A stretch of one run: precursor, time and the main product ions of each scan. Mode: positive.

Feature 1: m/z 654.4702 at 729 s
      m/z rel. int.
-------------------
  162.021       100
  163.023        19
  416.236        17
  398.227        17
  587.563        13
  164.011        13
  307.121        12
  481.185        11
  456.301        11
  654.471         9

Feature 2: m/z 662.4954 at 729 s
      m/z rel. int.
-------------------
  406.202       100
  136.060        80
  407.199        16
  384.215        15
  477.351        15
  148.008        13
  420.207        12
  550.867        12
  137.071        11
  388.252        10

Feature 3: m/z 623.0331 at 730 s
      m/z rel. int.
-------------------
  540.005       100
  623.034        75
  477.988        49
  558.020        31
  475.996        21
  393.969        20
  413.974        19
  331.952        13
  455.987        12
  541.008        11

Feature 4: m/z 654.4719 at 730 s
      m/z rel. int.
-------------------
  162.018       100
  398.237        30
  399.235        22
  654.464        20
  163.018        16
  162.046         8
  416.240         7
  164.016         6
  259.203         6
  235.040         5

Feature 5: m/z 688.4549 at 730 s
      m/z rel. int.
-------------------
  406.200       100
  688.457        60
  407.207        24
  619.515        15
  408.223        14
  431.051        12
  671.401        12
  126.018        11
  330.843        10
  406.285        10

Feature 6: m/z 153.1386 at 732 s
      m/z rel. int.
-------------------
  153.137       100
  125.105        30
  109.075         9
   98.084         8
  135.093         8
  108.077         6
   96.077         5
  110.072         5
  138.116         5
  123.090         4

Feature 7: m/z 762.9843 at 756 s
      m/z rel. int.
-------------------
  677.970       100
  695.970        52
  721.947        52
  678.969        30
  602.015        28
  739.963        19
  675.966        17
  651.602        15
  540.002        14
  520.005        13

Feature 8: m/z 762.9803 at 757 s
      m/z rel. int.
-------------------
  677.966       100
  721.956        59
  602.017        27
  695.976        26
  739.961        24
  722.945        18
  582.019        15
  719.962        14
  705.991        14
  675.967        11

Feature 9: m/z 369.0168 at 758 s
      m/z rel. int.
-------------------
  290.960       100
  287.022        93
  233.857        84
  300.980        84
  225.858        83
  280.866        78
  290.868        78
  217.854        71
  256.957        70
  320.001        70

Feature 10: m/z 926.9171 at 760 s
      m/z rel. int.
-------------------
  246.866       100
  705.968        30
  739.970        27
  260.882        27
  622.056        24
  177.983        21
  922.844        20
  625.206        20
  172.867        19
  721.958        18

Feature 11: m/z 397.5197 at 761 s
      m/z rel. int.
-------------------
  115.959       100
  133.970        32
  393.967        13
  307.984        12
  314.858        12
  308.974        12
  353.951        12
  238.874        11
  131.971        10
  327.989        10

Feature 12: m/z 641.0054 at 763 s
      m/z rel. int.
-------------------
  602.023       100
  551.206        57
  425.846        56
  230.898        51
  425.778        49
  463.679        45
  520.686        45
  392.887        42
  463.764        41
  274.805        41

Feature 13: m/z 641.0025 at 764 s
      m/z rel. int.
-------------------
  602.019       100
  491.909        29
  623.058        27
  147.064        25
  621.252        25
  336.882        23
  540.002        20
  288.956        19
  637.970        19
  394.840        19

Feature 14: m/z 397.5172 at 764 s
      m/z rel. int.
-------------------
  115.960       100
  133.969        45
  338.984        18
  295.980        17
  297.969        13
  113.965        12
  348.996        12
  220.865        12
  238.876        11
  277.974        10

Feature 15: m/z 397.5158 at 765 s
      m/z rel. int.
-------------------
  115.958       100
  133.971        64
  113.966        45
  311.948        24
  393.968        22
  116.968        22
  266.961        18
  286.978        17
  287.854        16
  298.974        14

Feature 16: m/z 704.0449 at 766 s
      m/z rel. int.
-------------------
  644.011       100
  645.008        17
  565.674        13
  383.887        13
  618.679        12
  228.937        12
  390.947        12
  446.753        12
  685.985        12
  591.651        11

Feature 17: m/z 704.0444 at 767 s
      m/z rel. int.
-------------------
  644.001       100
  365.343        18
  622.022        17
  476.720        12
  564.729        12
  680.979        11
  318.870        11
  248.905        10
  290.836        10
  261.085         9

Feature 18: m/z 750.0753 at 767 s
      m/z rel. int.
-------------------
  129.053       100
  602.024        37
  729.931        36
  711.907        22
  438.885        17
  691.927        17
  313.874        16
  536.908        15
  399.074        14
  413.975        14

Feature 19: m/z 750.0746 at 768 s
      m/z rel. int.
-------------------
  129.054       100
  622.030        21
  706.001        18
  644.017        16
  613.664        14
  328.116        14
  217.104        13
  601.916        12
  602.033        12
  423.884        11

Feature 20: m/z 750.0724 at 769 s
      m/z rel. int.
-------------------
  129.052       100
  539.995        22
  644.012        18
  582.051        17
  729.948        17
  709.942        15
  302.834        14
  705.991        11
  564.350        10
  711.908        10

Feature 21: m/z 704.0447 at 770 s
      m/z rel. int.
-------------------
  644.007       100
  622.034        20
  645.027        19
  333.971        12
  397.045        11
  228.005        11
  336.895        11
  548.708        11
  585.064        10
  192.912        10

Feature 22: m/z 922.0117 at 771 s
      m/z rel. int.
-------------------
  922.008       100
  739.985        23
  707.561        20
  567.149        16
  447.866        14
  622.041        14
  489.902        14
  746.529        13
  782.703        12
  547.882        12

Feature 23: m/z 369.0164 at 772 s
      m/z rel. int.
-------------------
  100.975       100
  193.873        94
  192.952        91
  234.898        70
  279.984        67
  200.863        66
  275.146        59
  141.963        58
  264.866        55
  210.872        54

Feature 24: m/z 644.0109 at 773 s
      m/z rel. int.
-------------------
  644.010       100
  375.963        13
  263.137        13
  208.956        12
  601.985        12
  554.363        11
  488.742        11
  496.818        11
  504.834        10
  389.891         9

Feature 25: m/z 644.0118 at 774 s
      m/z rel. int.
-------------------
  644.015       100
  600.910        11
  602.032        10
  466.860        10
  250.928        10
  392.014        10
  566.743         9
  162.010         9
  460.878         8
  184.030         8

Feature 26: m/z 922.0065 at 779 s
      m/z rel. int.
-------------------
  711.940       100
  713.918        97
  691.937        94
  729.943        87
  602.717        84
  644.996        83
  726.758        80
  571.787        77
  828.698        76
  866.767        74

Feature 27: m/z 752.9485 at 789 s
      m/z rel. int.
-------------------
  129.053       100
  540.006        35
  643.994        25
  602.022        19
  629.260        19
  624.981        18
  592.924        18
  355.183        17
  520.008        17
  571.903        16

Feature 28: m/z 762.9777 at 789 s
      m/z rel. int.
-------------------
  677.961       100
  721.948        77
  739.961        28
  675.964        27
  695.975        27
  678.965        23
  564.041        19
  602.037        18
  693.962        17
  351.968        17

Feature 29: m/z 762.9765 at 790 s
      m/z rel. int.
-------------------
  677.968       100
  695.979        66
  721.951        43
  739.967        36
  602.013        31
  539.997        30
  723.969        30
  425.082        21
  312.948        19
  722.990        19

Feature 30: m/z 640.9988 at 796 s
      m/z rel. int.
-------------------
  602.035       100
  292.928        71
  599.951        67
  602.785        62
  278.857        56
  414.796        50
  601.975        50
  582.020        46
  601.834        45
  539.992        42

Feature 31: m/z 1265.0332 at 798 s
      m/z rel. int.
-------------------
  644.011       100
  645.095        18
  580.603        17
  557.698        14
  846.315        12
  818.572        11
  567.958        10
  616.704        10
  646.022        10
  504.175        10

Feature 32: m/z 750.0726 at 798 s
      m/z rel. int.
-------------------
  129.053       100
  705.983        55
  602.032        29
  724.020        21
  252.937        21
  128.105        19
  644.016        19
  622.072        18
  688.973        18
  691.983        17

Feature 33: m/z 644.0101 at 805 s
      m/z rel. int.
-------------------
  644.008       100
  602.023        31
  512.881        19
  284.932        18
  518.012        15
  630.700        14
  637.974        14
  266.866        13
  352.942        12
  372.869        12

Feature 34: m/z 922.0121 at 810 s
      m/z rel. int.
-------------------
  922.017       100
  622.018        15
  745.749        15
  501.049        14
  596.762        12
  602.020        12
  695.977        11
  349.851        10
  302.152        10
  522.904         9

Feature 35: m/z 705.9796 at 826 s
      m/z rel. int.
-------------------
  644.017       100
  705.984        48
  622.020        19
  563.009        18
  309.900        17
  658.016        17
  534.172        16
  602.017        16
  329.849        13
  224.895        12

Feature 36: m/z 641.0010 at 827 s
      m/z rel. int.
-------------------
  602.019       100
  603.034        61
  135.008        22
  604.042        21
  319.881        21
  640.998        20
  286.852        20
  453.949        19
  539.191        18
  502.160        18

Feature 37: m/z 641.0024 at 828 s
      m/z rel. int.
-------------------
  602.027       100
  518.005        45
  309.962        32
  618.744        32
  517.201        31
  290.979        29
  398.966        26
  444.803        25
  640.993        22
  272.980        21

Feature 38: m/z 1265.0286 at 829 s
      m/z rel. int.
-------------------
  644.011       100
  644.094        14
  518.922        14
 1143.331        13
  483.686        13
  622.028        12
 1063.575        11
 1241.133        10
  516.823         9
 1154.561         9

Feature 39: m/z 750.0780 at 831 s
      m/z rel. int.
-------------------
  129.054       100
  705.985        22
  644.055        12
  602.015        10
  563.025         8
  622.036         8
  539.988         8
  542.906         8
  518.827         7
  603.025         7

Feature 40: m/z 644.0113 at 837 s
      m/z rel. int.
-------------------
  644.006       100
  602.012        30
  603.005        19
  638.005        17
  617.971        15
  582.025        14
  317.996        13
  248.978        12
  541.000        12
  477.983        12

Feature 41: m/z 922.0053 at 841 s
      m/z rel. int.
-------------------
  922.012       100
  807.565        15
  644.034        11
  631.595         9
  712.545         9
  764.802         9
  807.977         8
  828.786         8
  598.664         8
  785.005         7

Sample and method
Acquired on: maXis
Run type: blank
Method: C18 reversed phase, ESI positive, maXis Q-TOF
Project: Metabolomes from O. patagonica - V. mediterranei - V. coralliilyticus co-cultures
